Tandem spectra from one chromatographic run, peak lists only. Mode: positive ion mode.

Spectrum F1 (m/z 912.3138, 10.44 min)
strong (>30%): 912.315 894.862 591.534
medium (5-30%): 895.771 625.519 613.517 610.868 609.865 608.859 607.854

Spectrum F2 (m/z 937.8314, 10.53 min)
strong (>30%): 855.731 102.128
medium (5-30%): 664.576 103.131
weak (<5%): 680.610 678.574 663.554

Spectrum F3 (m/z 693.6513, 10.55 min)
strong (>30%): 372.360 371.358 370.356
medium (5-30%): 676.591 369.354
weak (<5%): 289.277 244.217 162.135 161.136 135.118

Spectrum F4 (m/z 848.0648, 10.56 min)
strong (>30%): 602.526 577.528 576.515 575.502 551.496 550.523 550.503 549.493 548.518
medium (5-30%): 574.479

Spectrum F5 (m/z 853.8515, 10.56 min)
strong (>30%): 580.530 579.525 578.523 554.514 553.507 552.505
medium (5-30%): 608.567 577.518 551.497 524.474

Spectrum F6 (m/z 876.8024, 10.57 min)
strong (>30%): 876.795 605.533 603.529 579.528 577.514 575.499
medium (5-30%): 874.001 859.771 579.089 265.252

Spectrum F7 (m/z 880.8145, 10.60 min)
strong (>30%): 880.812
medium (5-30%): 607.546 606.540 605.540 582.541 581.534 580.524 579.521 578.513 577.507

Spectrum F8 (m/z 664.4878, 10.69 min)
strong (>30%): 369.352
medium (5-30%): 647.434 629.535 629.500 608.407 577.417 563.390 552.336 367.337 243.210

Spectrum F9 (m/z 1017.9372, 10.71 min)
strong (>30%): 1017.929 369.349
weak (<5%): 1000.984 959.803 957.719 859.776 737.693 243.212 161.132 102.128

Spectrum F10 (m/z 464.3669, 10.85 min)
strong (>30%): 464.368 343.010 74.098
medium (5-30%): 431.089 363.206 116.147 102.128 88.111
weak (<5%): 84.079

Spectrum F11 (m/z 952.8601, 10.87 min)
strong (>30%): 102.128
medium (5-30%): 935.783 845.538 679.583 655.569 653.557 653.536 651.545 601.500 103.133

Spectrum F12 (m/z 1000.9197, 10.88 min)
strong (>30%): 1000.922
medium (5-30%): 88.113
weak (<5%): 983.871 983.849 983.800 982.950 899.796 689.670 689.639 102.132

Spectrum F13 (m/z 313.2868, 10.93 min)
strong (>30%): 313.285 205.085 149.023 91.055
medium (5-30%): 269.028 239.066 212.141 121.029 102.135 88.114

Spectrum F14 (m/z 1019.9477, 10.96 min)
strong (>30%): 1019.944
medium (5-30%): 937.812 369.350
weak (<5%): 961.816 961.770 913.806 737.700 731.668 651.615 130.159

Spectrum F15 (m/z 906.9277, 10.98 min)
strong (>30%): 633.579 607.562 605.548 577.517
medium (5-30%): 889.821 579.533
weak (<5%): 903.949 661.611 549.487 265.252

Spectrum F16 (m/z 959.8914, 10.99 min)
strong (>30%): 959.880
medium (5-30%): 686.615 662.615 660.600 659.597 604.538 603.534
weak (<5%): 942.855 685.611 576.503

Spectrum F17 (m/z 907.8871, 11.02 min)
strong (>30%): 608.568 607.565 606.553 605.550
medium (5-30%): 634.585 633.582 578.522 577.519
weak (<5%): 690.647 550.490

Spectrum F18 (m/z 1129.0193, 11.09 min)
strong (>30%): 1129.009
medium (5-30%): 1111.986 855.743 831.740 829.724 601.517 577.516 575.503
weak (<5%): 603.535 551.505

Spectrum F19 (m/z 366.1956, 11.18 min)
strong (>30%): 279.094 88.114
medium (5-30%): 201.047 181.065 173.053
weak (<5%): 282.192 127.090

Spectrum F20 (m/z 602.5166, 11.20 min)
strong (>30%): 602.520 88.113
weak (<5%): 555.250 525.218 272.935

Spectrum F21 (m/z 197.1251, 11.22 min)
strong (>30%): 197.126 155.116 155.080 113.033
medium (5-30%): 155.974 141.092 137.098 112.049 111.992 68.053

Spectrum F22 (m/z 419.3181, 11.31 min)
strong (>30%): 419.317 149.023
medium (5-30%): 384.291 336.204 275.170 127.147 102.127 88.114 85.104 71.088

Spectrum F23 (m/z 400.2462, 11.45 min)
strong (>30%): 400.248 88.113
medium (5-30%): 383.277 279.926
weak (<5%): 271.154 220.918 177.129 102.129 74.098

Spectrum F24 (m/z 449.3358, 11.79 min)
strong (>30%): 449.342 59.063
weak (<5%): 414.297 389.260 366.250 366.199 350.336 348.277 102.128 88.114

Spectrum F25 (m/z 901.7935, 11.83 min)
strong (>30%): 901.796
medium (5-30%): 884.773 604.536 603.535 602.519 601.521
weak (<5%): 786.591 600.509 599.503 578.518

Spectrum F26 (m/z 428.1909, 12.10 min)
strong (>30%): 102.128 88.113
medium (5-30%): 367.952 338.861
weak (<5%): 356.872 323.941 323.920 238.975 185.126 60.084

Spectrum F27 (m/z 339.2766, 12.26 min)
strong (>30%): 339.277 102.129
medium (5-30%): 279.059 278.903 256.165 252.170 219.054 158.997 98.977 88.113

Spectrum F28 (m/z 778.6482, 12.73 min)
strong (>30%): 778.657 743.620
medium (5-30%): 761.633 725.611 473.329 461.290 221.048
weak (<5%): 731.583 237.041 116.144

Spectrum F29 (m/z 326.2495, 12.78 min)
strong (>30%): 326.248 88.113
medium (5-30%): 309.227 265.992 265.958 239.147 89.117
weak (<5%): 241.197 225.086 102.127

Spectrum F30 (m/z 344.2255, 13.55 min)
strong (>30%): 327.078
medium (5-30%): 344.229 327.202 327.008 251.001 215.025 174.992 98.985 88.113
weak (<5%): 251.046

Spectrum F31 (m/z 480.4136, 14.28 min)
strong (>30%): 89.116 88.113
weak (<5%): 90.120

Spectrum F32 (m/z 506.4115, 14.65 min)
strong (>30%): 116.144
medium (5-30%): 102.129 88.113
weak (<5%): 471.217

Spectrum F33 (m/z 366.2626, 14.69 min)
strong (>30%): 279.093 88.113
medium (5-30%): 366.263 201.046
weak (<5%): 331.246 324.196 282.180 279.181 223.108

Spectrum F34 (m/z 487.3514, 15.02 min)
strong (>30%): 88.113
medium (5-30%): 404.190 339.044 102.127 97.077 89.117 84.082
weak (<5%): 59.063

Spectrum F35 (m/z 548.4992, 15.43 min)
strong (>30%): 548.505 475.414 419.352 149.060
medium (5-30%): 531.479 489.247 167.070 163.111 107.050
weak (<5%): 102.128

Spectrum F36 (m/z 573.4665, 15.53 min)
strong (>30%): 573.466
medium (5-30%): 59.063
weak (<5%): 556.420 538.482 522.309 513.206 513.184 413.273 252.984 88.113

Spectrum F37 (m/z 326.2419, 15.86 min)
strong (>30%): 88.113
medium (5-30%): 309.228 265.991 265.957 239.145 89.116
weak (<5%): 267.140 225.126 107.966 102.128

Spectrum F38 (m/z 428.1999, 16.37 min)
strong (>30%): 428.196 102.128 88.113
medium (5-30%): 367.990 367.943 367.906 356.873 342.930 338.855
weak (<5%): 323.951

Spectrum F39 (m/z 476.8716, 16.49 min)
strong (>30%): 459.287 440.866 416.875 398.843 394.207 340.943 333.961 133.089 128.955 88.112

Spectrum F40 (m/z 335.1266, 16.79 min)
strong (>30%): 335.125
medium (5-30%): 149.024 88.114
weak (<5%): 276.964 256.966 252.208 252.170 247.029 205.917 128.953

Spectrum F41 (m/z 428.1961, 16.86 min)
strong (>30%): 428.200 102.128 88.113
medium (5-30%): 367.954 345.985 338.858 323.946 307.949
weak (<5%): 367.899 238.977

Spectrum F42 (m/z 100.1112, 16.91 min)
strong (>30%): 100.113 83.087 55.057
medium (5-30%): 70.067 58.068
weak (<5%): 71.074 59.053 56.053 53.043

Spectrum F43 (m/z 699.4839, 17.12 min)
strong (>30%): 699.492
medium (5-30%): 601.514 579.534
weak (<5%): 639.194 639.153 429.237 120.965

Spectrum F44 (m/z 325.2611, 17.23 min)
strong (>30%): 325.261 88.113
medium (5-30%): 264.989 242.186 238.156 224.175 224.111 223.107 196.144 84.083

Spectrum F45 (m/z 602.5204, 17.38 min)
strong (>30%): 602.514 88.113
weak (<5%): 537.259 417.264

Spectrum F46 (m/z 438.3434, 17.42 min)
strong (>30%): 438.340 421.351 351.201 88.113
medium (5-30%): 421.229 397.289 393.288 355.196 239.151 102.129

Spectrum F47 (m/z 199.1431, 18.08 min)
strong (>30%): 199.145 157.975 157.095 138.969 98.978
medium (5-30%): 157.137 126.974 116.949 115.044 98.961

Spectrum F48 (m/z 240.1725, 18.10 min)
strong (>30%): 240.172 127.087 85.041
medium (5-30%): 223.149 198.159 198.122 198.091 195.124 180.976 84.085

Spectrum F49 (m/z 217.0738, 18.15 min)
strong (>30%): 157.017 98.976
medium (5-30%): 159.031 158.012 54.988
weak (<5%): 175.987 173.078 155.071 88.115 71.954

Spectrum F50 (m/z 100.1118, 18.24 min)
strong (>30%): 100.114 83.087 55.057
medium (5-30%): 53.043
weak (<5%): 59.060 58.067

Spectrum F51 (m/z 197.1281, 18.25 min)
strong (>30%): 197.126 155.081 152.937 113.036
medium (5-30%): 155.097 137.105 136.941 114.099 113.059 113.048

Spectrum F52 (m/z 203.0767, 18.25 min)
strong (>30%): 143.055 101.010 82.998
medium (5-30%): 203.076 143.068 143.019 125.038 125.025 119.027

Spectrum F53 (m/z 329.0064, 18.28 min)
strong (>30%): 329.007 252.997 174.991 98.985
medium (5-30%): 251.003 181.054 176.992 162.925
weak (<5%): 247.000 80.973

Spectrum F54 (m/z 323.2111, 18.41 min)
strong (>30%): 323.208 262.982 98.975
medium (5-30%): 281.163 278.913 240.172 240.132 239.154 222.126 159.035

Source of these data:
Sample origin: Homo sapiens
Study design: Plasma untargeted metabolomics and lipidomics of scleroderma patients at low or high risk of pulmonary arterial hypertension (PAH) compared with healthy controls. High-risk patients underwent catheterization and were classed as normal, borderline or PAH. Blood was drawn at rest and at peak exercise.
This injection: clinical group: scleroderma, low risk of PAH; material: plasma; treatment: peak exercise; method: reversed-phase LC-MS, positive mode, QTOF
Dataset: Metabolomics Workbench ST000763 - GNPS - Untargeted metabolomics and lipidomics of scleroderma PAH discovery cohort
